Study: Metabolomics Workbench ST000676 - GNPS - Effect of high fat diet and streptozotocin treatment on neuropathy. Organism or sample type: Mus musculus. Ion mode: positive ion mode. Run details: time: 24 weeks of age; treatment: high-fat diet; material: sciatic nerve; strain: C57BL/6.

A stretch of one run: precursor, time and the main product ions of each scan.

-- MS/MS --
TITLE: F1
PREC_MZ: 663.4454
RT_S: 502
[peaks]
663.449, 1000; 607.391, 340; 495.266, 270; 551.323, 206;
439.203, 96; 646.550, 57; 342.299, 48; 628.528, 40;
383.137, 38; 287.237, 25; 341.306, 23; 661.349, 16;
189.164, 12; 171.113, 8; 132.090, 7; 288.240, 7

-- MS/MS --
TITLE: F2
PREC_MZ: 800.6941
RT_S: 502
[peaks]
638.640, 1000; 782.652, 822; 184.073, 743; 620.626, 665;
659.595, 505; 602.583, 267; 264.269, 158; 794.681, 112;
632.621, 70; 590.603, 40; 284.295, 34

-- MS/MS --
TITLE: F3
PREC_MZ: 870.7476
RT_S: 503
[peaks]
870.740, 1000; 794.684, 416; 632.632, 175; 812.694, 131;
184.072, 48; 614.622, 43; 59.063, 42; 264.268, 38;
650.641, 32; 867.969, 21; 185.076, 11

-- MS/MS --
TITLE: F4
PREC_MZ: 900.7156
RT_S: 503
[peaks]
842.661, 1000; 795.690, 374; 813.695, 210; 794.687, 176;
812.688, 117; 633.636, 96; 632.630, 85; 184.074, 77;
715.666, 64; 264.268, 32; 88.113, 26; 651.640, 24;
615.631, 22

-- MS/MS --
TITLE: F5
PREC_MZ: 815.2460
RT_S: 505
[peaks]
184.073, 1000; 796.691, 529; 797.692, 304; 634.639, 215;
265.272, 93; 264.268, 91; 813.095, 84; 633.632, 70;
616.629, 60; 635.637, 49; 652.654, 41; 632.629, 31;
266.274, 31; 125.000, 27; 615.622, 22

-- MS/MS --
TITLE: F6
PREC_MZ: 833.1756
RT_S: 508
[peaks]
833.168, 1000; 184.073, 843; 185.076, 230; 815.714, 169;
670.659, 136; 653.660, 102; 652.647, 96; 186.077, 82;
691.642, 68; 774.612, 66; 789.571, 56; 689.638, 41;
669.669, 40; 651.647, 39; 648.603, 35; 125.001, 34;
797.668, 33; 635.668, 32

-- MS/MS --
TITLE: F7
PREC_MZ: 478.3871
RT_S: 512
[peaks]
88.113, 1000; 478.384, 583; 427.827, 513; 281.043, 69;
457.824, 29; 264.267, 22

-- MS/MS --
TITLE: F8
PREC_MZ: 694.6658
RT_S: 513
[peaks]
694.666, 1000; 676.655, 698; 579.529, 162; 676.718, 32;
658.634, 28; 292.299, 28; 310.305, 28; 384.363, 23

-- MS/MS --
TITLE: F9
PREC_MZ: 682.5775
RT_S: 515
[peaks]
577.501, 1000; 408.314, 536; 665.456, 511; 384.322, 503;
409.320, 453; 385.324, 314; 664.665, 255; 576.513, 245;
407.318, 234; 383.315, 202; 609.397, 166; 385.309, 140;
575.497, 95; 577.535, 94; 576.490, 71; 265.245, 70;
665.569, 63; 240.227, 57; 646.667, 47; 497.265, 41;
409.360, 37; 384.284, 36; 646.640, 31; 407.357, 25

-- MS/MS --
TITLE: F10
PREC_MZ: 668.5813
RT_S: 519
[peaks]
668.577, 1000; 549.485, 334; 395.317, 286; 397.332, 172;
369.304, 123; 563.501, 93; 650.637, 82; 423.351, 81;
409.340, 46; 577.523, 43; 383.307, 32; 381.300, 32;
633.568, 31; 650.671, 28; 577.494, 28; 383.326, 19;
370.333, 16; 239.231, 16; 384.382, 14; 632.618, 12;
591.517, 11; 300.287, 11; 341.293, 9; 342.307, 8

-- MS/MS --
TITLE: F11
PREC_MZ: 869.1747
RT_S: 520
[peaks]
866.649, 1000; 867.665, 924; 844.678, 920; 184.073, 814;
845.679, 756; 869.174, 573; 809.592, 561; 685.604, 385;
833.603, 137; 684.588, 115; 807.587, 107; 683.601, 101;
808.600, 100; 810.588, 86; 663.616, 79; 146.983, 77;
808.567, 63; 709.595, 55; 684.621, 50; 865.887, 47;
710.628, 47; 124.999, 36; 504.339, 35; 661.614, 35;
662.644, 34

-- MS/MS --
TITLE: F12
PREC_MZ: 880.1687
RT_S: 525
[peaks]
866.664, 1000; 880.167, 863; 867.662, 764; 833.602, 116;
834.600, 108; 808.578, 74; 709.602, 73; 871.685, 72;
739.663, 61; 844.659, 60; 683.580, 58; 807.599, 58;
184.072, 54; 865.701, 51; 710.618, 51; 844.688, 47;
738.638, 43; 807.572, 31; 808.617, 27; 845.686, 26;
661.617, 26; 821.646, 26; 684.604, 25; 589.486, 25;
146.983, 23; 821.603, 23; 820.576, 23; 846.702, 21

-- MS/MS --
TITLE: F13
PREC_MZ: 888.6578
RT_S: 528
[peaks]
830.662, 1000; 853.718, 992; 703.656, 478; 871.738, 434;
573.484, 412; 617.515, 187; 599.499, 185; 591.497, 174;
844.677, 116; 184.073, 104; 601.525, 98; 337.274, 91;
689.644, 62; 589.482, 57; 311.255, 57; 705.581, 48;
575.490, 45; 866.673, 37; 543.480, 36; 575.512, 36;
883.639, 36; 593.506, 34; 829.577, 33; 689.623, 33;
339.282, 30; 858.680, 29; 787.621, 28; 787.654, 28;
867.656, 26; 590.467, 24; 835.717, 23; 828.586, 23;
517.447, 23; 590.446, 22; 769.653, 22

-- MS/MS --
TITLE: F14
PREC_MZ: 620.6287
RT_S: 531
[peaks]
620.631, 1000; 602.617, 241; 266.285, 172; 354.376, 56;
284.293, 40; 254.288, 14; 560.543, 8; 603.411, 6;
525.227, 6

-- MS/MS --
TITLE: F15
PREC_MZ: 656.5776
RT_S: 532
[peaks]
656.574, 1000; 383.314, 738; 551.498, 309; 355.285, 59;
439.386, 41; 579.518, 28; 411.347, 26; 239.235, 25;
621.412, 23; 579.542, 20; 369.307, 19

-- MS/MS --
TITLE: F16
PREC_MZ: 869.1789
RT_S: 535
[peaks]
184.073, 1000; 867.662, 354; 845.676, 344; 844.682, 292;
866.669, 269; 809.587, 160; 807.582, 149; 866.639, 145;
809.614, 119; 685.594, 101; 683.599, 94; 810.594, 89;
684.594, 83; 825.575, 82; 706.691, 79; 826.552, 74;
146.984, 70; 663.618, 68; 858.720, 67; 685.636, 63;
858.675, 57; 808.579, 54; 689.656, 41; 661.627, 39;
543.319, 38; 124.998, 34

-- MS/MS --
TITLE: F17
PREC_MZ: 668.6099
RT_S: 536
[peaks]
633.578, 1000; 668.614, 471; 369.334, 375; 339.289, 271;
651.584, 52; 367.320, 22; 311.256, 21

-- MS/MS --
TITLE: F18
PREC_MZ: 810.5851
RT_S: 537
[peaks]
792.662, 1000; 630.612, 425; 264.267, 160; 751.520, 127;
184.072, 111; 612.607, 108; 627.534, 89; 648.628, 87;
549.482, 39; 793.627, 25; 551.508, 23; 597.483, 23;
614.618, 20

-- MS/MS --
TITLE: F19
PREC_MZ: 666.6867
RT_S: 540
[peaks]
648.632, 1000; 59.064, 318; 551.499, 293; 575.501, 128;
311.300, 126; 264.267, 116; 649.626, 91; 608.623, 88;
311.277, 63; 648.603, 45

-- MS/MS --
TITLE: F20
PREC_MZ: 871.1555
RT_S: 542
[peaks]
184.073, 1000; 871.166, 142; 868.672, 56; 846.687, 42;
847.693, 30; 124.999, 29; 185.076, 22

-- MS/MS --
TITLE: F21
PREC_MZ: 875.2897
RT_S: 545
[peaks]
184.073, 1000; 185.077, 271; 186.077, 108; 125.000, 39;
690.649, 36; 871.923, 34; 689.646, 30

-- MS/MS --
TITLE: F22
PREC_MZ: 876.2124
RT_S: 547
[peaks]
184.073, 1000; 185.076, 363; 186.078, 221; 872.705, 118;
873.709, 95; 876.211, 67; 690.641, 60; 872.927, 47;
691.648, 43; 125.000, 34

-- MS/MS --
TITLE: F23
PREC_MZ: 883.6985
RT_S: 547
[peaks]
872.709, 1000; 883.695, 289; 835.610, 112; 184.073, 83;
711.625, 58; 873.709, 50

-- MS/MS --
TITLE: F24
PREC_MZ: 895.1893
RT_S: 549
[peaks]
835.618, 1000; 711.624, 756; 895.190, 413; 836.611, 369;
689.636, 285; 712.629, 164; 146.981, 89; 690.644, 47;
891.838, 44; 184.073, 34

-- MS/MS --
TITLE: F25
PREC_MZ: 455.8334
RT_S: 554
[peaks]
321.209, 1000; 455.830, 544; 407.320, 168; 339.221, 22

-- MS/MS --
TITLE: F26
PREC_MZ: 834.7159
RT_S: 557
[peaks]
834.706, 1000; 603.533, 349; 577.518, 228; 575.498, 131;
519.441, 35; 313.270, 35; 517.426, 30; 339.285, 26;
574.494, 25; 535.430, 14; 184.071, 13; 602.515, 13;
561.451, 12; 341.305, 11; 381.304, 11; 817.674, 11;
651.580, 11; 573.491, 10; 799.670, 9; 265.247, 9;
693.651, 9; 661.591, 9; 543.425, 8; 517.402, 8;
337.271, 8

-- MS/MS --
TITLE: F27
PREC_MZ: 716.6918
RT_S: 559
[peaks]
716.693, 1000; 601.520, 572; 575.504, 241; 59.062, 206;
339.289, 175; 378.287, 55; 699.505, 46; 699.547, 33;
184.079, 28; 462.298, 21; 325.275, 13

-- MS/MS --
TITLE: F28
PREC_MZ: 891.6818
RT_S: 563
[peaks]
891.681, 1000; 618.514, 689; 578.519, 668; 592.500, 489;
856.746, 485; 577.518, 361; 617.514, 336; 591.497, 256;
874.755, 202; 604.536, 201; 576.507, 150; 575.501, 107;
574.488, 102; 602.517, 90; 590.462, 87; 603.529, 85;
620.530, 83; 594.512, 75; 872.714, 68; 573.488, 60;
873.719, 60; 838.745, 57; 504.341, 53; 601.509, 47;
600.510, 41; 619.532, 39; 279.233, 35; 886.724, 35;
593.518, 28; 887.715, 26; 590.492, 25; 689.648, 25;
504.358, 24; 280.227, 24; 707.499, 22; 596.474, 22

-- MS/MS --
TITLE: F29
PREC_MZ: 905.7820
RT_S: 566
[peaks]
905.780, 1000; 847.693, 120; 870.765, 50; 59.063, 23;
846.680, 10; 606.526, 10; 604.537, 9; 603.530, 8;
894.686, 8; 184.073, 8; 588.499, 7; 578.522, 5;
605.507, 5

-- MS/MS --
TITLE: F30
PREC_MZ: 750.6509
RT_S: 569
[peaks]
750.655, 1000; 577.519, 192; 549.489, 153; 477.393, 95;
339.289, 63; 563.498, 62; 451.377, 60; 313.274, 51;
521.451, 42; 707.488, 38; 479.408, 33; 505.424, 31;
453.390, 29; 631.570, 29; 535.470, 25; 88.113, 25;
575.497, 24; 491.405, 16; 748.131, 14; 423.355, 13;
465.394, 13; 463.378, 13; 733.617, 12; 139.113, 12;
533.460, 12; 589.523, 11; 609.521, 10; 603.556, 10;
493.424, 10; 507.453, 9; 164.005, 8; 425.363, 8;
609.544, 7; 587.542, 7; 449.338, 6; 575.515, 6

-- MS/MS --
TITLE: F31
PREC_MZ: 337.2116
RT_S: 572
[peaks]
59.063, 1000; 337.213, 790; 279.097, 118; 201.045, 24

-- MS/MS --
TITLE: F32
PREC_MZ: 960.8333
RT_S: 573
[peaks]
960.838, 1000; 873.710, 856; 872.706, 104; 184.074, 37;
88.113, 20

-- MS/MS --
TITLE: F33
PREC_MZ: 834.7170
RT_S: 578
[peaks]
575.501, 1000; 577.517, 583; 603.533, 508; 549.487, 94;
561.449, 62; 817.695, 60; 88.112, 60

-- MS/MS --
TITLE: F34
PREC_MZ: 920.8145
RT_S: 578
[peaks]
603.533, 1000; 885.791, 376; 903.795, 238; 605.546, 126;
861.629, 102; 601.517, 77; 575.497, 75; 737.639, 55;
619.528, 55; 621.544, 50; 775.670, 48; 491.370, 35;
577.515, 32; 629.552, 31; 573.480, 28; 735.637, 21

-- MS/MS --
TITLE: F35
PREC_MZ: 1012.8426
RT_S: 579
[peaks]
1012.837, 1000; 313.274, 125; 551.503, 121; 577.516, 76;
339.288, 37; 427.305, 34; 549.483, 27; 401.289, 24;
409.293, 15; 429.320, 14; 569.515, 14; 595.529, 11;
311.258, 10; 239.240, 9; 383.277, 8; 612.583, 8;
265.253, 7; 285.242, 7; 391.285, 7; 594.582, 6;
567.491, 6; 373.275, 5

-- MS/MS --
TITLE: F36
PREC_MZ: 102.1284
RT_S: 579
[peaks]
102.128, 1000; 60.047, 770; 60.084, 300; 58.068, 61;
74.097, 30; 84.081, 25

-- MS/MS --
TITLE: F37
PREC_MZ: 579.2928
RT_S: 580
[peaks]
301.140, 1000; 579.290, 201

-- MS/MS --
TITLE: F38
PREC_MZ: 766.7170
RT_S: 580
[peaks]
579.523, 1000; 578.520, 564; 493.411, 531; 492.411, 438;
551.493, 328; 467.404, 253; 466.394, 213; 577.515, 196;
550.492, 189; 491.408, 133; 521.452, 131; 495.436, 124;
549.484, 104; 465.391, 102; 525.480, 67; 520.438, 59;
524.473, 51; 494.421, 44; 625.513, 42; 523.454, 36;
749.498, 36; 469.403, 28; 764.223, 27; 494.443, 25;
313.268, 25; 576.512, 25; 553.514, 24; 522.463, 23;
604.524, 21

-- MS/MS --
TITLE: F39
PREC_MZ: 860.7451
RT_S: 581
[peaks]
601.517, 1000; 575.502, 771; 603.531, 617; 549.484, 304;
184.072, 278; 88.113, 211; 843.704, 176; 675.626, 157;
561.451, 77; 577.516, 74; 587.466, 70; 573.490, 49;
313.275, 39; 825.682, 34; 185.072, 30

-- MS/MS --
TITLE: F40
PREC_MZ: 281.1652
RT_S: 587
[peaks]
151.029, 1000; 150.026, 783; 149.023, 580; 281.165, 189;
207.092, 166; 206.089, 72; 121.029, 37; 123.032, 33;
122.032, 32; 205.082, 26
